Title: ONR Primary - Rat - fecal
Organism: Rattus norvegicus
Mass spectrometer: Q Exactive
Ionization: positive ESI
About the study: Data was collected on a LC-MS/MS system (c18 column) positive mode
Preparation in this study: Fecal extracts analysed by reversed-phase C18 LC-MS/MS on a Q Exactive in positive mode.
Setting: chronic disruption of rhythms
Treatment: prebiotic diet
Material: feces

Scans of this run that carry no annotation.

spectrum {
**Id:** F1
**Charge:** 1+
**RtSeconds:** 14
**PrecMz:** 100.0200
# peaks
56.9653,"50"
58.9538,"136"
58.9983,"630"
59.9991,"32"
77.0086,"411"
82.0140,"999"
83.0145,"44"
95.0190,"68"
}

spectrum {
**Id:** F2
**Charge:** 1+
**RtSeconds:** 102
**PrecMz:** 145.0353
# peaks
72.0811,"43"
84.9599,"999"
97.0079,"43"
102.9703,"145"
120.9810,"42"
121.9662,"101"
122.0193,"697"
126.9556,"37"
}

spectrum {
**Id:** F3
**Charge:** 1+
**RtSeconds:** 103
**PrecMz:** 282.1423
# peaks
74.0042,"31"
89.0598,"626"
133.0863,"143"
264.0183,"366"
282.1421,"999"
}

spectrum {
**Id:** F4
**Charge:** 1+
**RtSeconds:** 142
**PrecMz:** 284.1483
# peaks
50.9778,"64"
56.9195,"64"
70.0655,"147"
86.0965,"159"
91.9149,"76"
173.0363,"85"
238.7393,"71"
266.1362,"77"
284.1472,"999"
}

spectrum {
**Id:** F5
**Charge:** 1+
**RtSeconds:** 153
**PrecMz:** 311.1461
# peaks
70.0655,"37"
72.0811,"37"
84.0812,"48"
86.0966,"60"
89.0596,"33"
91.0542,"44"
107.0858,"44"
109.9669,"30"
123.0807,"38"
251.1796,"44"
292.1569,"47"
311.1460,"999"
}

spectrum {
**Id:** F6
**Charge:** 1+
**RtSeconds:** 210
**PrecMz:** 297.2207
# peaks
81.0702,"214"
85.0649,"583"
95.0857,"193"
145.1014,"189"
157.1013,"382"
171.1170,"285"
177.0911,"252"
185.1328,"197"
195.1170,"189"
197.1328,"215"
203.1071,"215"
215.1435,"223"
223.1486,"271"
232.9281,"231"
250.9391,"205"
251.1807,"504"
279.2102,"499"
297.2180,"999"
}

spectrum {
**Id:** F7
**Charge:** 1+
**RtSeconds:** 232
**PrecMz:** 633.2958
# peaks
63.0645,"56"
95.9049,"52"
133.0712,"49"
224.0609,"57"
239.0718,"46"
280.1144,"53"
383.1289,"999"
384.1299,"58"
401.1393,"503"
438.3766,"60"
482.7181,"49"
508.2107,"410"
}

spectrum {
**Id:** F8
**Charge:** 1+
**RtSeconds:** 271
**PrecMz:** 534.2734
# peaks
88.0399,"63"
167.1072,"54"
171.8161,"43"
182.0962,"56"
207.2491,"46"
328.7129,"50"
362.1916,"67"
362.2330,"599"
411.2214,"102"
429.2322,"431"
447.2415,"999"
448.2473,"59"
465.2534,"599"
466.2643,"57"
493.2462,"355"
511.2587,"817"
512.2622,"66"
534.2794,"90"
}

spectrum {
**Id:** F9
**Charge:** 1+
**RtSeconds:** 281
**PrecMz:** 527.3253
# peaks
75.0266,"42"
150.0916,"83"
217.1344,"84"
328.2029,"129"
342.1765,"36"
342.2179,"999"
343.2208,"109"
370.2141,"108"
384.2275,"301"
388.2234,"94"
402.2393,"208"
463.2364,"33"
467.3018,"82"
527.3304,"612"
}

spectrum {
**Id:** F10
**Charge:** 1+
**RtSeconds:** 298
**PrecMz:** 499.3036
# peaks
70.0656,"98"
81.0703,"78"
95.0858,"147"
98.1138,"62"
99.0804,"90"
107.0861,"119"
109.1014,"97"
159.1181,"104"
481.2991,"127"
499.2979,"999"
}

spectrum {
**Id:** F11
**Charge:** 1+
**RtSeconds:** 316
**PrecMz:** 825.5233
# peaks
413.2660,"184"
435.2484,"999"
436.2527,"103"
}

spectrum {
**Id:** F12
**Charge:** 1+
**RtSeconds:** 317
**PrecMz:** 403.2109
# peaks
53.9102,"326"
70.9880,"362"
82.9364,"334"
85.0650,"589"
91.9119,"406"
95.0855,"462"
109.1011,"413"
147.0810,"371"
147.1163,"424"
149.0960,"999"
161.1337,"505"
187.1483,"412"
373.2372,"729"
385.2361,"685"
}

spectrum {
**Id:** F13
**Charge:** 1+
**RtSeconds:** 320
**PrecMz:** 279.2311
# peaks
67.0546,"780"
69.0703,"218"
79.0545,"126"
81.0701,"999"
83.0856,"72"
93.0701,"216"
95.0856,"977"
107.0856,"87"
109.1014,"462"
121.1013,"264"
123.1171,"358"
133.1013,"101"
135.1170,"129"
137.1322,"75"
145.1010,"78"
149.1328,"105"
206.1145,"407"
261.2212,"327"
}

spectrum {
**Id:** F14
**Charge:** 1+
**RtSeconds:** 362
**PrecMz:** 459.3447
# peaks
69.0703,"29"
69.9860,"21"
81.0704,"40"
91.9142,"24"
95.0855,"29"
109.1012,"26"
121.1013,"41"
149.0962,"39"
165.0901,"28"
187.1116,"33"
379.0692,"26"
459.3432,"999"
}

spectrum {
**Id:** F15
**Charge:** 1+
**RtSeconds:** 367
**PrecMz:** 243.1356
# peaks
144.0163,"61"
243.1355,"999"
}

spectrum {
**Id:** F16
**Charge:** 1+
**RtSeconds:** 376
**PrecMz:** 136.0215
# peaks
69.8786,"28"
71.0296,"34"
79.0545,"29"
81.0706,"45"
81.9605,"33"
91.0550,"58"
93.0703,"112"
94.0659,"40"
95.0860,"32"
107.0859,"59"
136.0217,"999"
}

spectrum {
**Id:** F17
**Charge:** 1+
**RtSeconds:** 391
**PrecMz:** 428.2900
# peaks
95.0856,"120"
121.1014,"122"
166.1303,"84"
296.1671,"84"
410.3471,"142"
428.2905,"999"
}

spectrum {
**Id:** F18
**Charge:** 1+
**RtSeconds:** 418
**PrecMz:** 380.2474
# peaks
91.9132,"45"
224.2544,"36"
321.2096,"437"
322.2126,"43"
339.2213,"999"
340.2252,"148"
357.2332,"407"
}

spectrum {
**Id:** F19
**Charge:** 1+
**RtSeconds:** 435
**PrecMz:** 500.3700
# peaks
70.0654,"131"
95.0857,"110"
112.1121,"252"
169.9554,"77"
482.3643,"128"
500.3773,"999"
}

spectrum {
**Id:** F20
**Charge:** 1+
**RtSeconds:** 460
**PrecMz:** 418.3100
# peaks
58.9750,"44"
64.9780,"70"
91.9111,"75"
95.0860,"53"
136.0873,"71"
164.0836,"215"
165.0913,"999"
205.1233,"57"
400.2959,"96"
418.3090,"348"
}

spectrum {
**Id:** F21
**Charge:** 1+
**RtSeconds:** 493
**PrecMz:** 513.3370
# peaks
61.5047,"61"
71.4888,"57"
84.6904,"55"
269.5252,"68"
342.5411,"82"
491.0287,"104"
513.3383,"999"
}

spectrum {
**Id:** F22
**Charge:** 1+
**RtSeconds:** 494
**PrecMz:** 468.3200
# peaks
69.4254,"48"
70.5564,"48"
75.7339,"52"
78.2794,"50"
85.8299,"51"
119.4095,"54"
156.5136,"55"
213.6725,"55"
319.2622,"130"
468.3199,"999"
}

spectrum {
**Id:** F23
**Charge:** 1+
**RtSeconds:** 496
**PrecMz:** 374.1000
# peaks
73.0472,"559"
90.9772,"96"
91.0575,"999"
92.0570,"118"
93.0547,"125"
113.9056,"62"
114.0731,"78"
155.8740,"69"
158.9655,"81"
211.7583,"76"
259.8304,"90"
270.9785,"69"
287.0092,"445"
288.0096,"96"
305.0200,"81"
357.0705,"139"
358.0701,"123"
}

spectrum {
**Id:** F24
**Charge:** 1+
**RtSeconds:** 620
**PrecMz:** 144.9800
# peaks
62.9295,"171"
103.9557,"119"
121.9663,"999"
144.9823,"53"
}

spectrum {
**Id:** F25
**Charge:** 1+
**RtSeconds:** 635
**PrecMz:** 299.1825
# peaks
84.0839,"54"
86.9585,"66"
91.9128,"108"
162.9980,"143"
299.1831,"999"
}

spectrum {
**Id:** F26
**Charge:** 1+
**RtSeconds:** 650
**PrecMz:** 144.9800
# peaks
62.9295,"183"
103.9557,"107"
121.9663,"999"
144.9823,"67"
}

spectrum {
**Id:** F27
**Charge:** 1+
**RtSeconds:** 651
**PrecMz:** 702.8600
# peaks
69.9612,"41"
90.9768,"597"
158.9640,"581"
226.9520,"999"
}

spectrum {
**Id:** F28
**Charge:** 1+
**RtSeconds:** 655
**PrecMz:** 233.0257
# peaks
87.9771,"416"
104.0083,"999"
105.0037,"56"
128.9842,"55"
147.0142,"262"
230.1073,"55"
}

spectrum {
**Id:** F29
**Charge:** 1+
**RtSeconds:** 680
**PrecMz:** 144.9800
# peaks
62.9296,"190"
103.9557,"126"
121.9663,"999"
144.9823,"58"
}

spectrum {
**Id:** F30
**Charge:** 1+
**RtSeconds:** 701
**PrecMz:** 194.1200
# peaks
58.0657,"199"
87.9772,"43"
89.0597,"35"
135.0443,"514"
194.1177,"999"
}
